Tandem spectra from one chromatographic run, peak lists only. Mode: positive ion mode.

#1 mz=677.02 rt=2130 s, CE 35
300.83[232]
333.25[619]
405.12[252]
416.11[155]
426.88[155]
489.20[999]
496.81[187]
503.46[251]
514.33[198]
540.57[203]
545.44[494]
547.70[480]
555.79[243]
559.30[133]
586.62[252]
601.33[212]
609.73[761]
617.33[512]
658.96[642]
659.65[365]
667.98[986]
676.98[253]

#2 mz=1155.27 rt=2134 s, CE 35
394.86[660]
407.18[280]
411.47[95]
432.91[304]
441.13[108]
451.23[485]
577.06[999]
577.94[241]
673.45[588]
679.57[116]
695.25[547]
737.23[370]
739.05[146]
967.96[270]
985.07[392]
1015.02[96]
1029.33[557]
1051.36[228]
1070.61[446]
1087.27[303]
1137.44[270]

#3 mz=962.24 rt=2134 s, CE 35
473.04[521]
661.23[262]
863.91[999]
918.36[404]

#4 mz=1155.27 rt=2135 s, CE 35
379.55[317]
409.11[365]
449.09[126]
450.97[78]
467.15[114]
558.88[261]
576.98[999]
596.97[78]
720.65[79]
740.17[55]
823.15[320]
834.55[125]
865.02[57]
866.90[733]
868.07[227]
877.21[491]
985.12[74]
1004.44[206]
1018.02[130]
1030.05[69]
1138.17[53]

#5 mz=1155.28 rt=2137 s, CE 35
395.47[334]
437.22[247]
451.35[177]
475.31[429]
577.26[749]
578.31[159]
609.36[359]
694.99[505]
698.08[518]
737.96[367]
859.45[193]
865.90[313]
876.72[351]
985.56[300]
993.71[999]
1002.99[711]
1009.02[480]
1070.02[803]
1118.74[101]
1135.92[425]
1136.86[524]

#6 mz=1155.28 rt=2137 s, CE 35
397.08[76]
407.23[148]
439.23[110]
535.21[72]
570.99[94]
577.04[999]
578.10[75]
683.30[67]
713.30[67]
715.26[74]
765.10[76]
866.58[73]
867.29[477]
877.33[182]
889.18[72]
952.00[158]
984.89[181]
1003.22[129]
1011.41[161]
1029.23[100]
1029.95[85]
1138.05[91]

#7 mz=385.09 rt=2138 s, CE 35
258.98[129]
264.98[55]
277.00[514]
294.91[800]
307.01[84]
324.96[634]
337.02[61]
349.06[389]
366.99[999]

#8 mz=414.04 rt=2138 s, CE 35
294.10[101]
301.26[106]
323.95[999]
395.38[67]
396.09[191]

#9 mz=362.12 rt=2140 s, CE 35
253.03[316]
270.13[55]
281.11[64]
298.16[129]
299.04[305]
316.07[999]
344.01[290]
345.09[165]

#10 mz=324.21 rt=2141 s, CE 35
268.14[999]

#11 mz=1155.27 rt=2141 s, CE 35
449.43[343]
557.17[139]
573.12[206]
577.89[335]
579.30[413]
663.07[387]
679.14[567]
715.18[247]
835.09[385]
850.20[373]
851.32[180]
859.10[195]
864.36[440]
867.29[999]
877.43[139]
919.08[429]
928.64[327]
948.48[430]
985.26[599]
1002.08[123]
1029.49[152]
1136.47[308]

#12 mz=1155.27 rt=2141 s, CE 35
397.36[278]
409.26[591]
419.27[295]
535.36[193]
536.21[278]
543.22[186]
561.36[231]
576.41[367]
577.24[350]
579.16[406]
589.36[187]
739.09[179]
790.29[144]
805.21[434]
859.29[721]
865.42[143]
866.88[999]
877.38[793]
966.26[357]
967.54[172]
1003.16[449]
1137.40[244]

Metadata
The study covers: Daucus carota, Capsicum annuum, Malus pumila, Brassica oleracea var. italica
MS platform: LTQ-FT (Thermo Fisher Scientific)
Run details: tissue: flesh of fruit; organism: Vitis sp.; isolate: KDRI2022_SE62_KP007
Data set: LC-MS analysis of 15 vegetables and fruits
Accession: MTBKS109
